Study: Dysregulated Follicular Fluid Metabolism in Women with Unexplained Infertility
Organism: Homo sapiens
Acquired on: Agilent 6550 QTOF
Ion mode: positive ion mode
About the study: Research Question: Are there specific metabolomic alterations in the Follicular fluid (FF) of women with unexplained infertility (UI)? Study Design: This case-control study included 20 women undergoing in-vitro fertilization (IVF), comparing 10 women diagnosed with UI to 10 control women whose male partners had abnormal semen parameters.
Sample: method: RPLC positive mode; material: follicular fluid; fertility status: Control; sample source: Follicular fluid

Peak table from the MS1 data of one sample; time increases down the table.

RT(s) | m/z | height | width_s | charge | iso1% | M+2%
1070 | 345.0231 | 3.2e2 | 28 | - | - | -
1071 | 133.9717 | 5.1e2 | 18 | - | - | -
1071 | 171.0565 | 4.5e2 | 17 | - | - | -
1071 | 157.9700 | 4.3e2 | 15 | - | - | -
1072 | 149.0683 | 9.1e2 | 21 | - | - | -
1072 | 155.0692 | 5.3e2 | 34 | - | - | -
1072 | 115.0744 | 5.3e2 | 48 | - | - | -
1072 | 154.0526 | 4.2e2 | 17 | - | - | -
1072 | 128.9988 | 4.1e2 | 12 | - | - | -
1072 | 173.0578 | 4.1e2 | 24 | - | - | -
1072 | 182.0806 | 3.4e2 | 18 | - | - | -
1072 | 202.0460 | 2.9e2 | 12 | - | - | -
1073 | 128.9614 | 5.9e2 | 19 | - | - | -
1073 | 191.9676 | 5.7e2 | 57 | - | - | -
1073 | 316.0125 | 5.5e2 | 52 | - | - | -
1073 | 211.0871 | 4.1e2 | 23 | - | - | -
1073 | 204.0058 | 3.8e2 | 49 | - | - | -
1073 | 158.0197 | 3.7e2 | 32 | - | - | -
1073 | 151.0496 | 3.6e2 | 15 | - | - | -
1073 | 130.1579 | 3.0e2 | 12 | - | - | -
1075 | 110.0693 | 1.3e3 | 37 | - | - | -
1075 | 148.0398 | 6.4e2 | 47 | - | - | -
1075 | 161.0689 | 6.3e2 | 16 | - | - | -
1075 | 141.9815 | 4.8e2 | 22 | - | - | -
1075 | 142.9801 | 4.0e2 | 18 | - | - | -
1078 | 112.9679 | 8.4e2 | 15 | - | - | -
1078 | 105.0325 | 4.3e2 | 13 | - | - | -
1078 | 146.0901 | 3.1e2 | 12 | - | - | -
1078 | 178.1208 | 2.8e2 | 12 | - | - | -
1078 | 193.1574 | 2.7e2 | 32 | - | - | -
1079 | 137.0226 | 5.9e2 | 20 | - | - | -
1081 | 227.0748 | 8.3e2 | 119 | - | - | -
1081 | 215.0865 | 5.0e2 | 24 | - | - | -
1081 | 155.9734 | 4.8e2 | 14 | - | - | -
1081 | 102.0541 | 3.8e2 | 17 | - | - | -
1081 | 205.0453 | 3.3e2 | 20 | - | - | -
1082 | 194.9629 | 4.2e2 | 18 | - | - | -
1082 | 237.0634 | 3.3e2 | 19 | - | - | -
1082 | 147.9813 | 3.1e2 | 12 | - | - | -
1082 | 143.1066 | 3.0e2 | 7 | - | - | -
1083 | 128.9504 | 6.9e2 | 95 | - | - | -
1083 | 129.0662 | 3.4e2 | 12 | - | - | -
1083 | 252.8999 | 3.1e2 | 12 | - | - | -
1084 | 171.0609 | 4.5e2 | 20 | - | - | -
1084 | 136.9648 | 3.9e2 | 12 | - | - | -
1087 | 125.0226 | 6.6e2 | 40 | - | - | -
1087 | 326.2923 | 5.0e2 | 164 | - | - | -
1087 | 232.0736 | 3.5e2 | 31 | - | - | -
1087 | 221.1526 | 3.3e2 | 11 | - | - | -
1089 | 282.0821 | 4.7e2 | 8 | - | - | -
1089 | 240.0254 | 3.8e2 | 13 | - | - | -
1089 | 263.2350 | 3.3e2 | 16 | - | - | -
1090 | 151.0373 | 4.9e2 | 58 | - | - | -
1090 | 162.9826 | 4.2e2 | 19 | - | - | -
1090 | 168.0498 | 3.6e2 | 20 | - | - | -
1090 | 199.0922 | 3.1e2 | 23 | - | - | -
1091 | 145.0666 | 8.2e2 | 68 | - | - | -
1091 | 189.0668 | 4.5e2 | 12 | - | - | -
1091 | 265.0593 | 3.5e2 | 11 | - | - | -
1092 | 164.9194 | 9.3e2 | 54 | - | - | -
1092 | 120.0465 | 8.5e2 | 38 | - | - | -
1092 | 113.1315 | 4.3e2 | 23 | - | - | -
1092 | 317.2425 | 4.0e2 | 23 | - | - | -
1092 | 241.9533 | 3.4e2 | 11 | - | - | -
1092 | 371.3518 | 3.4e2 | 11 | - | - | -
1093 | 161.0584 | 6.9e2 | 19 | - | - | -
1093 | 155.0388 | 5.8e2 | 42 | - | - | -
1093 | 136.9947 | 4.8e2 | 7 | - | - | -
1093 | 155.1157 | 4.1e2 | 24 | - | - | -
1093 | 251.1983 | 2.6e2 | 13 | - | - | -
1094 | 287.0516 | 6.4e2 | 107 | - | - | -
1094 | 195.1350 | 5.3e2 | 47 | - | - | -
1094 | 128.0653 | 5.0e2 | 7 | - | - | -
1095 | 202.9982 | 5.1e2 | 74 | - | - | -
1095 | 188.0698 | 4.3e2 | 44 | - | - | -
1095 | 133.0662 | 3.6e2 | 7 | - | - | -
1095 | 101.0595 | 3.4e2 | 24 | - | - | -
1096 | 146.0622 | 7.3e2 | 22 | - | - | -
1096 | 164.0523 | 5.2e2 | 11 | - | - | -
1096 | 169.0498 | 4.7e2 | 19 | - | - | -
1096 | 352.3366 | 4.4e2 | 26 | - | - | -
1096 | 302.9094 | 3.2e2 | 33 | - | - | -
1096 | 211.0837 | 2.9e2 | 9 | - | - | -
1098 | 147.0531 | 1.2e3 | 90 | - | - | -
1098 | 250.8021 | 5.4e2 | 44 | - | - | -
1098 | 154.0507 | 5.4e2 | 10 | - | - | -
1098 | 164.0443 | 5.3e2 | 13 | - | - | -
1098 | 181.1208 | 4.2e2 | 11 | - | - | -
1098 | 333.1021 | 3.7e2 | 8 | - | - | -
1098 | 201.1257 | 3.7e2 | 26 | - | - | -
1098 | 151.0474 | 3.6e2 | 9 | - | - | -
1098 | 241.0101 | 2.7e2 | 9 | - | - | -
1100 | 128.1068 | 3.7e2 | 11 | - | - | -
1100 | 130.0851 | 3.7e2 | 11 | - | - | -
1101 | 166.0500 | 4.7e2 | 36 | - | - | -
1101 | 190.8463 | 4.0e2 | 9 | - | - | -
1102 | 123.0428 | 8.1e2 | 23 | - | - | -
1102 | 205.0840 | 6.6e2 | 48 | - | - | -
1102 | 194.9656 | 4.6e2 | 10 | - | - | -
1102 | 385.3433 | 4.5e2 | 202 | - | - | -
1102 | 231.0526 | 4.0e2 | 20 | - | - | -
1102 | 156.0320 | 3.8e2 | 12 | - | - | -
1102 | 128.9826 | 3.3e2 | 6 | - | - | -
1102 | 167.1418 | 3.1e2 | 17 | - | - | -
1103 | 114.0635 | 5.4e2 | 22 | - | - | -
1103 | 195.0880 | 5.0e2 | 13 | - | - | -
1103 | 133.0650 | 4.5e2 | 23 | - | - | -
1103 | 238.0555 | 3.8e2 | 12 | - | - | -
1103 | 116.1062 | 2.8e2 | 15 | - | - | -
1104 | 161.0108 | 3.7e2 | 17 | - | - | -
1104 | 101.0592 | 3.0e2 | 5 | - | - | -
1105 | 127.1223 | 3.3e3 | 14 | - | - | -
1105 | 195.0631 | 5.4e2 | 31 | - | - | -
1105 | 233.0773 | 4.2e2 | 28 | - | - | -
1105 | 162.9822 | 3.9e2 | 8 | - | - | -
1106 | 141.0903 | 4.4e2 | 48 | - | - | -
1107 | 149.0683 | 9.2e2 | 35 | - | - | -
1107 | 282.0800 | 5.9e2 | 34 | - | - | -
1107 | 255.2297 | 4.6e2 | 32 | - | - | -
1107 | 335.0388 | 3.6e2 | 8 | - | - | -
1107 | 302.8253 | 3.5e2 | 11 | - | - | -
1107 | 143.0827 | 3.4e2 | 14 | - | - | -
1107 | 274.9805 | 3.2e2 | 11 | - | - | -
1109 | 164.0480 | 4.4e2 | 7 | - | - | -
1109 | 362.6978 | 3.2e2 | 10 | - | - | -
1109 | 138.9875 | 3.2e2 | 11 | - | - | -
1109 | 117.0500 | 2.9e2 | 14 | - | - | -
1111 | 119.1047 | 1.3e3 | 15 | - | - | -
1111 | 120.0498 | 9.0e2 | 15 | - | - | -
1111 | 215.0865 | 5.8e2 | 22 | - | - | -
1111 | 180.0841 | 5.2e2 | 17 | - | - | -
1111 | 174.0546 | 4.5e2 | 15 | - | - | -
1111 | 245.1008 | 4.4e2 | 12 | - | - | -
1111 | 103.0537 | 4.3e2 | 11 | - | - | -
1111 | 167.0332 | 4.1e2 | 29 | - | - | -
1111 | 622.0238 | 3.7e2 | 16 | - | - | -
1111 | 200.9988 | 3.6e2 | 10 | - | - | -
1112 | 165.0523 | 5.6e2 | 67 | - | - | -
1112 | 145.0460 | 5.6e2 | 13 | - | - | -
1112 | 140.0336 | 4.3e2 | 31 | - | - | -
1113 | 166.0496 | 5.4e2 | 11 | - | - | -
1113 | 211.0205 | 5.3e2 | 39 | - | - | -
1113 | 124.0751 | 5.0e2 | 9 | - | - | -
1113 | 178.0711 | 4.5e2 | 19 | - | - | -
1113 | 122.0960 | 3.0e2 | 6 | - | - | -
1113 | 129.0682 | 2.8e2 | 10 | - | - | -
1114 | 115.9569 | 3.9e2 | 35 | - | - | -
1114 | 452.8770 | 3.6e2 | 29 | - | - | -
1115 | 203.0511 | 2.1e3 | 61 | - | - | -
1115 | 120.0854 | 5.9e2 | 10 | - | - | -
1115 | 209.1521 | 5.1e2 | 9 | - | - | -
1115 | 190.9425 | 4.8e2 | 15 | - | - | -
1115 | 138.9623 | 4.5e2 | 25 | - | - | -
1115 | 155.9731 | 4.3e2 | 6 | - | - | -
1115 | 197.0610 | 3.8e2 | 11 | - | - | -
1115 | 306.7634 | 3.8e2 | 12 | - | - | -
1115 | 155.1093 | 3.3e2 | 11 | - | - | -
1115 | 191.9683 | 3.1e2 | 9 | - | - | -
1116 | 186.0663 | 1.1e3 | 193 | - | - | -
1116 | 125.0692 | 8.8e2 | 33 | - | - | -
1116 | 190.9308 | 8.1e2 | 102 | - | - | -
1116 | 137.0422 | 7.0e2 | 20 | - | - | -
1116 | 215.0837 | 5.3e2 | 17 | - | - | -
1116 | 265.2507 | 4.7e2 | 80 | - | - | -
1117 | 190.8466 | 5.0e2 | 81 | - | - | -
1117 | 205.0472 | 4.7e2 | 67 | - | - | -
1117 | 185.0406 | 4.1e2 | 14 | - | - | -
1117 | 136.9649 | 3.7e2 | 8 | - | - | -
1117 | 231.0845 | 3.6e2 | 7 | - | - | -
1118 | 156.0315 | 4.0e2 | 11 | - | - | -
1118 | 265.0599 | 3.8e2 | 24 | - | - | -
1120 | 201.0725 | 5.7e2 | 42 | - | - | -
1120 | 211.0918 | 4.4e2 | 9 | - | - | -
1120 | 174.1109 | 3.5e2 | 28 | - | - | -
1122 | 137.0675 | 1.2e3 | 123 | - | - | -
1122 | 112.9680 | 5.0e2 | 13 | - | - | -
1122 | 258.0409 | 4.6e2 | 15 | - | - | -
1122 | 143.1055 | 3.8e2 | 15 | - | - | -
1122 | 253.2135 | 3.2e2 | 12 | - | - | -
1123 | 187.0624 | 9.2e2 | 69 | - | - | -
1123 | 171.0595 | 6.2e2 | 80 | - | - | -
1123 | 231.0524 | 6.0e2 | 7 | - | - | -
1123 | 368.7133 | 4.7e2 | 11 | - | - | -
1123 | 252.9005 | 4.4e2 | 29 | - | - | -
1124 | 202.9989 | 4.8e2 | 40 | - | - | -
1124 | 105.0331 | 2.9e2 | 11 | - | - | -
1125 | 130.0851 | 5.3e2 | 99 | - | - | -
1125 | 166.0854 | 4.6e2 | 52 | - | - | -
1125 | 284.2641 | 3.7e2 | 39 | - | - | -
1125 | 310.9405 | 3.4e2 | 7 | - | - | -
1125 | 297.2411 | 2.4e2 | 6 | - | - | -
1126 | 125.0593 | 8.0e2 | 27 | - | - | -
1126 | 173.0574 | 5.8e2 | 19 | - | - | -
1126 | 274.9807 | 4.4e2 | 24 | - | - | -
1127 | 161.0679 | 5.6e2 | 17 | - | - | -
1127 | 181.1210 | 5.0e2 | 104 | - | - | -
1127 | 140.9857 | 3.8e2 | 24 | - | - | -
1128 | 120.0533 | 6.5e2 | 12 | - | - | -
1128 | 112.9764 | 6.3e2 | 52 | - | - | -
1128 | 130.9964 | 5.9e2 | 34 | - | - | -
